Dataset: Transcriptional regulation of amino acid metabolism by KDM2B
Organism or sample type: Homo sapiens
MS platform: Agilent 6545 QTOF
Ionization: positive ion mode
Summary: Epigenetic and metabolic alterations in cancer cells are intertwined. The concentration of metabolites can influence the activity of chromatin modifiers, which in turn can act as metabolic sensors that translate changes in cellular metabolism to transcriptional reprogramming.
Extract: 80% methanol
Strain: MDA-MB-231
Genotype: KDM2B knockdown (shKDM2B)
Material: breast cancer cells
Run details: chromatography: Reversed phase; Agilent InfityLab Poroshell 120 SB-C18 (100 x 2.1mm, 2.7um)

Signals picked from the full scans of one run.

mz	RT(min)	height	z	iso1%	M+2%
113.964	20.38	1.6e5	-	-	-
445.461	20.44	1.6e5	-	-	-
171.033	20.47	3.1e5	-	-	-
90.092	20.54	2.0e5	-	-	-
90.055	20.92	2.1e5	-	-	-
90.092	21.09	2.1e5	-	-	-
113.964	21.12	2.2e5	-	-	-
162.968	21.37	2.2e5	-	-	-
162.991	21.43	1.8e5	-	-	-
90.092	21.43	1.8e5	-	-	-
100.076	21.57	3.9e5	-	-	-
90.092	21.91	1.9e5	-	-	-
184.985	21.98	3.0e5	-	-	-
162.991	22.08	2.0e5	-	-	-
179.063	22.28	5.8e5	-	-	-
100.112	22.34	3.6e5	-	-	-
136.989	22.53	4.7e5	-	-	-
98.984	22.56	2.5e5	-	-	-
178.963	22.64	5.0e5	-	-	-
136.989	22.65	4.3e5	-	-	-
136.062	22.65	2.2e5	-	-	-
136.021	22.70	2.1e5	-	-	-
178.963	22.72	5.0e5	-	-	-
90.092	22.73	1.6e5	-	-	-
136.062	22.95	2.1e5	-	-	-
148.976	23.04	2.3e5	-	-	-
90.092	23.09	1.7e5	-	-	-
179.063	23.23	5.4e5	-	-	-
90.055	23.29	1.8e5	-	-	-
90.092	23.42	1.6e5	-	-	-
149.012	23.43	2.4e5	-	-	-
148.976	23.49	2.2e5	-	-	-
90.055	23.49	1.8e5	-	-	-
149.012	23.65	2.3e5	-	-	-
149.096	23.75	1.8e5	-	-	-
149.096	23.92	1.8e5	-	-	-
99.044	24.17	1.9e5	-	-	-
113.964	24.25	1.6e5	-	-	-
148.976	24.37	2.5e5	-	-	-
99.044	24.42	2.0e5	-	-	-
